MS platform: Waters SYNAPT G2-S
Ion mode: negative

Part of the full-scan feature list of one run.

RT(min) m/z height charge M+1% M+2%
6.82 439.367 6.7e2 - - -
6.82 441.134 6.5e2 - - -
6.82 441.356 6.3e2 - - -
6.82 439.497 6.2e2 - - -
6.82 441.265 6.1e2 - - -
6.82 434.622 6.0e2 - - -
6.82 435.059 6.0e2 - - -
6.82 435.002 5.7e2 - - -
6.82 437.655 5.3e2 - - -
6.82 909.034 5.0e2 2 174 -
6.82 438.032 5.0e2 - - -
6.82 434.711 5.0e2 - - -
6.82 441.611 4.6e2 - - -
6.82 910.477 4.3e2 - - -
6.82 439.445 4.3e2 - - -
6.82 909.157 4.3e2 3 91 -
6.82 441.825 4.3e2 - - -
6.82 437.495 4.2e2 - - -
6.82 442.095 4.2e2 - - -
6.82 440.849 4.1e2 - - -
6.82 436.003 3.9e2 - - -
6.82 442.297 3.7e2 - - -
6.82 441.684 3.7e2 - - -
6.84 439.047 1.5e3 - - -
6.84 439.082 1.5e3 - - -
6.84 438.900 1.3e3 - - -
6.84 439.007 1.3e3 3 68 -
6.84 438.962 1.2e3 3 102 -
6.84 437.856 1.1e3 3 65 -
6.84 438.527 1.1e3 - - -
6.84 438.913 1.0e3 3 121 -
6.84 689.039 9.8e2 - - -
6.84 437.988 9.6e2 3 61 -
6.84 689.924 9.4e2 - - -
6.84 438.156 9.1e2 - - -
6.84 438.113 8.9e2 2 88 -
6.84 438.602 8.6e2 3 115 -
6.84 909.682 8.3e2 - - -
6.84 440.596 8.0e2 2 56 -
6.84 438.307 7.9e2 - - -
6.84 440.665 7.2e2 2 85 -
6.84 438.277 7.1e2 3 109 -
6.84 438.068 7.0e2 - - -
6.84 690.539 6.6e2 - - -
6.84 909.249 6.6e2 3 127 -
6.84 440.530 6.4e2 - - -
6.84 909.444 6.3e2 3 134 -
6.84 688.762 5.9e2 - - -
6.84 440.007 5.8e2 - - -
6.84 910.631 5.6e2 - - -
6.84 909.949 5.3e2 - - -
6.84 439.542 5.2e2 - - -
6.84 438.440 4.7e2 - - -
6.84 689.706 4.2e2 - - -
6.84 443.378 4.0e2 - - -
6.84 689.950 3.9e2 - - -
6.84 441.401 3.9e2 - - -
6.84 443.033 3.6e2 - - -
6.86 438.807 2.0e3 3 63 -
6.86 439.426 1.5e3 - - -
6.86 437.711 1.4e3 3 95 -
6.86 439.223 1.2e3 - - -
6.86 440.439 1.1e3 - - -
6.86 439.596 1.0e3 - - -
6.86 438.004 1.0e3 - - -
6.86 438.126 9.6e2 3 53 -
6.86 440.308 9.4e2 2 82 -
6.86 690.089 9.3e2 - - -
6.86 438.141 9.1e2 3 60 -
6.86 438.841 9.1e2 3 113 -
6.86 438.927 9.0e2 - - -
6.86 438.170 8.8e2 - - -
6.86 439.156 8.7e2 - - -
6.86 437.750 8.2e2 - - -
6.86 438.052 8.0e2 - - -
6.86 439.713 7.7e2 - - -
6.86 440.731 7.6e2 - - -
6.86 909.856 7.5e2 - - -
6.86 440.625 7.2e2 - - -
6.86 434.986 7.1e2 - - -
6.86 689.995 7.1e2 - - -
6.86 440.756 6.7e2 - - -
6.86 441.999 6.5e2 - - -
6.86 909.700 6.3e2 - - -
6.86 438.713 6.3e2 - - -
6.86 438.427 5.7e2 3 116 -
6.86 690.057 5.6e2 - - -
6.86 440.076 5.4e2 - - -
6.86 435.211 5.3e2 - - -
6.86 690.146 5.3e2 - - -
6.86 434.893 5.1e2 - - -
6.86 441.225 4.7e2 - - -
6.86 440.829 3.9e2 - - -
6.86 688.564 3.9e2 - - -
6.86 443.924 3.0e2 - - -
6.86 910.015 2.9e2 - - -
6.87 438.950 1.0e3 3 105 -
6.87 439.103 9.7e2 3 80 -
6.87 438.734 8.6e2 3 127 -
6.87 440.539 6.5e2 - - -
6.87 440.244 5.8e2 - - -
6.87 187.097 5.7e2 - - -
6.89 437.935 1.3e3 - - -
6.89 437.773 1.1e3 - - -
6.89 438.882 1.1e3 - - -
6.89 437.916 9.1e2 3 92 -
6.89 437.734 8.8e2 - - -
6.89 439.060 8.5e2 - - -
6.89 437.701 5.8e2 - - -
6.89 443.185 5.8e2 - - -
6.89 441.750 5.3e2 - - -
6.89 437.616 3.6e2 - - -
6.93 450.642 1.2e3 - - -
6.93 450.569 6.1e2 - - -
6.93 450.378 5.8e2 - - -
6.93 450.338 5.4e2 - - -
6.93 451.846 3.4e2 - - -
6.93 450.308 3.2e2 - - -
6.94 450.534 5.8e2 - - -
6.94 450.603 5.3e2 - - -
6.94 450.719 4.6e2 - - -
6.94 451.969 4.2e2 - - -
6.96 450.751 6.9e2 - - -
6.96 450.501 4.3e2 - - -
6.96 450.624 3.4e2 - - -
6.96 438.720 3.2e2 - - -
6.99 450.667 4.8e2 - - -
6.99 146.961 4.6e2 - - -
6.99 439.268 3.1e2 - - -
7.02 438.791 2.7e2 - - -
7.04 450.576 2.5e2 - - -
7.27 304.914 3.3e2 - - -
7.39 411.978 6.2e2 - - -
7.42 218.997 2.8e2 - - -
7.62 309.174 5.6e2 - - -
7.74 296.617 2.9e2 - - -
7.77 499.176 3.5e2 - - -
7.84 387.285 7.0e2 - - -
7.92 299.258 5.2e2 - - -
7.97 193.086 5.4e2 - - -
8.10 209.028 2.7e2 - - -
8.12 321.044 4.3e2 - - -
8.12 297.154 3.7e2 - - -
8.15 187.099 3.0e2 - - -
8.17 103.014 2.5e2 - - -
8.21 301.157 3.8e2 - - -
8.22 353.200 8.6e2 1 27 -
8.22 199.996 6.4e2 - - -
8.29 415.317 3.8e2 - - -
8.39 311.201 7.7e2 - - -
8.41 297.244 3.0e2 - - -
8.41 391.225 2.5e2 - - -
8.42 325.184 1.1e3 - - -
8.45 293.179 1.5e3 1 24 -
8.49 397.227 4.8e2 - - -
8.52 599.321 2.5e2 - - -
8.57 266.149 3.0e2 - - -
8.63 265.148 1.4e3 1 14 -
8.63 271.227 3.3e2 - - -
8.67 422.327 4.6e2 - - -
8.67 836.581 2.7e2 - - -
8.67 130.041 2.6e2 - - -
8.69 355.158 7.8e2 1 30 -
8.69 255.234 2.7e2 - - -
8.69 381.232 2.6e2 - - -
8.69 339.200 2.6e2 - - -
8.70 373.167 2.6e2 - - -
8.74 279.163 3.9e2 - - -
8.85 313.238 3.4e2 - - -
8.89 791.385 8.7e2 - - -
8.90 283.262 4.0e2 - - -
8.92 283.265 3.1e2 - - -
8.94 383.189 3.6e2 - - -
8.95 792.389 4.2e2 - - -
8.97 836.579 2.6e2 - - -
9.00 189.039 8.7e2 - - -
9.00 297.243 3.1e2 - - -
9.04 457.319 3.0e2 - - -
9.05 182.951 2.8e2 - - -
9.07 271.228 6.1e2 - - -
9.07 381.173 3.1e2 - - -
9.07 187.097 3.0e2 - - -
9.07 205.014 2.8e2 - - -
9.09 327.126 1.0e3 - - -
9.09 281.248 4.2e2 - - -
9.09 836.582 3.1e2 - - -
9.10 327.255 6.9e2 - - -
9.10 377.273 3.0e2 - - -
9.10 435.311 2.8e2 - - -
9.12 311.168 8.6e2 1 22 -
9.16 112.985 4.2e2 - - -
9.16 326.188 2.4e2 - - -
9.18 299.259 1.4e3 1 20 -
9.18 309.174 1.3e3 1 23 54
9.18 248.960 4.3e2 - - -
9.18 255.234 2.6e2 - - -
9.18 118.924 2.5e2 - - -
9.20 131.036 2.7e2 - - -
9.20 316.948 2.7e2 - - -
9.22 337.206 4.3e2 - - -
